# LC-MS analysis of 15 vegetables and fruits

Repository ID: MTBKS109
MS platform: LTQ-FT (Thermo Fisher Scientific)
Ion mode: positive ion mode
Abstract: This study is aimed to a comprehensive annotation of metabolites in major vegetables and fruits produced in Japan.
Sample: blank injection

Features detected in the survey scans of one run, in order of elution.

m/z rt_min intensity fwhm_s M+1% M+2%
653.551 102.24 9.5e3 90 - -
953.845 102.24 8.5e3 24 - -
1286.173 102.28 3.0e4 92 95 -
666.582 102.28 2.7e4 107 - -
1252.157 102.28 2.7e4 87 - -
613.750 102.28 1.3e4 17 - -
526.073 102.28 1.3e4 15 - -
480.329 102.28 9.5e3 17 - -
644.592 102.31 6.7e4 138 - -
581.417 102.35 1.7e4 76 - -
480.305 102.35 1.1e4 11 - -
328.285 102.35 9.1e3 22 - -
613.719 102.39 1.6e4 31 - -
552.349 102.39 1.3e4 15 - -
939.871 102.39 1.3e4 66 - -
327.272 102.39 1.3e4 18 - -
690.431 102.39 1.3e4 20 - -
653.573 102.42 1.5e5 96 - -
668.600 102.42 1.9e4 83 56 19
526.064 102.42 1.7e4 22 - -
613.739 102.42 1.6e4 15 - -
690.454 102.42 1.4e4 24 - -
428.338 102.42 1.1e4 52 - -
502.150 102.42 9.6e3 22 - -
441.894 102.42 9.0e3 22 - -
282.279 102.42 9.0e3 13 - -
667.585 102.42 8.6e3 63 - -
556.277 102.42 8.4e3 35 - -
649.836 102.46 1.6e4 18 - -
552.364 102.46 1.5e4 18 - -
640.560 102.46 1.4e4 33 - -
480.312 102.46 1.1e4 37 - -
645.585 102.46 8.7e3 28 - -
655.580 102.50 1.2e4 63 46 -
846.066 102.50 1.1e4 344 - -
1380.816 102.50 9.4e3 22 - -
1250.152 102.53 4.3e4 98 95 -
1253.157 102.53 1.2e4 87 - -
441.887 102.53 8.6e3 31 - -
581.435 102.57 2.0e4 7 - -
526.056 102.57 1.9e4 22 - -
613.729 102.57 1.7e4 22 - -
1288.178 102.57 1.6e4 100 - -
690.442 102.57 1.3e4 22 - -
480.319 102.57 1.3e4 15 - -
409.161 102.57 1.1e4 30 - -
736.469 102.57 1.0e4 24 - -
750.984 102.57 9.9e3 322 - -
939.860 102.57 8.9e3 22 - -
654.576 102.64 5.6e4 94 - -
352.321 102.64 1.4e4 9 - -
668.600 102.64 1.1e4 26 - -
542.261 102.64 8.5e3 26 - -
581.403 102.68 1.5e4 20 - -
526.033 102.68 1.5e4 20 - -
519.140 102.68 1.3e4 13 - -
650.628 102.68 1.1e4 15 45 -
480.293 102.68 1.0e4 15 - -
554.177 102.71 9.8e3 15 - -
649.806 102.75 1.1e4 17 - -
352.321 102.79 2.2e4 15 20 -
604.407 102.79 1.4e4 33 27 -
581.413 102.79 1.4e4 24 - -
526.041 102.79 1.3e4 20 - -
552.342 102.79 1.0e4 20 - -
480.299 102.79 9.6e3 13 - -
552.334 102.82 1.0e4 15 - -
480.280 102.82 9.4e3 55 - -
552.353 102.93 1.0e4 15 - -
649.823 102.97 1.2e4 26 - -
690.434 102.97 1.1e4 22 - -
581.390 103.01 1.2e4 15 - -
690.393 103.01 1.2e4 13 - -
552.323 103.01 9.7e3 20 - -
584.474 103.11 8.3e3 24 - -
613.723 103.19 1.4e4 28 - -
540.448 103.26 1.0e4 24 39 -
526.033 103.37 1.3e4 17 - -
613.689 103.40 1.5e4 302 - -
496.422 103.40 1.3e4 22 30 -
649.795 103.40 1.2e4 26 - -
613.701 103.44 1.2e4 24 - -
649.809 103.44 1.2e4 41 - -
776.234 103.51 2.2e4 24 62 39
790.251 103.55 1.9e4 22 64 39
581.399 103.55 1.3e4 18 - -
526.026 103.55 1.2e4 18 - -
552.330 103.55 1.1e4 7 - -
690.407 103.55 9.8e3 26 - -
480.289 103.55 9.3e3 28 - -
526.053 103.70 1.2e4 9 - -
613.725 103.70 1.2e4 13 - -
581.425 103.70 1.2e4 26 - -
649.826 103.73 1.1e4 13 - -
690.440 103.73 1.0e4 54 - -
552.350 103.73 9.7e3 17 - -
310.310 103.73 8.4e3 20 - -
613.718 103.84 1.1e4 15 - -
526.046 103.84 1.1e4 15 - -
581.417 103.84 1.1e4 13 - -
649.817 103.84 9.6e3 13 - -
526.033 103.91 8.4e3 30 - -
356.316 103.95 1.0e4 41 29 -
690.417 103.99 9.6e3 11 - -
480.311 104.02 1.1e4 33 - -
496.422 104.13 9.5e3 22 - -
581.426 104.17 1.1e4 22 - -
643.589 104.31 2.6e4 54 - -
526.072 104.38 1.3e4 22 - -
613.741 104.38 1.2e4 13 - -
700.200 104.38 1.2e4 26 70 46
552.368 104.38 1.1e4 26 - -
690.456 104.38 1.0e4 13 - -
686.184 104.42 1.5e4 50 51 33
581.447 104.46 1.4e4 17 - -
649.850 104.46 1.2e4 15 - -
480.328 104.46 1.0e4 17 - -
710.492 104.46 9.2e3 24 58 -
256.264 104.49 1.7e4 17 - -
552.376 104.49 8.7e3 13 - -
690.467 104.49 8.6e3 15 - -
568.549 104.53 2.4e4 17 32 -
297.290 104.53 1.2e4 19 - -
649.834 104.53 1.1e4 17 - -
526.061 104.64 1.2e4 35 - -
613.753 104.82 1.1e4 35 - -
480.336 104.82 9.2e3 37 - -
282.279 104.82 9.0e3 15 - -
526.065 104.89 1.0e4 15 - -
613.739 104.89 1.0e4 17 - -
694.498 104.93 1.3e4 141 43 -
581.436 104.93 1.2e4 22 - -
649.840 104.93 1.0e4 13 - -
552.366 104.93 8.5e3 27 - -
282.279 104.96 2.3e4 9 24 -
581.423 104.96 1.4e4 11 - -
526.051 104.96 1.3e4 9 - -
613.722 104.96 1.2e4 11 - -
649.822 104.96 1.2e4 11 - -
552.351 104.96 1.0e4 11 - -
480.307 104.96 9.4e3 11 - -
546.597 105.12 4.8e4 9 39 -
354.319 105.12 2.4e4 7 11 -
668.618 105.12 1.8e4 9 - -
640.588 105.12 1.1e4 11 - -
614.599 105.12 1.0e4 7 - -
613.733 105.12 9.6e3 25 - -
413.266 105.15 4.1e4 9 26 -
803.544 105.15 2.2e4 9 48 -
642.630 105.15 2.2e4 9 45 -
581.445 105.15 1.2e4 22 - -
649.847 105.15 9.5e3 18 - -
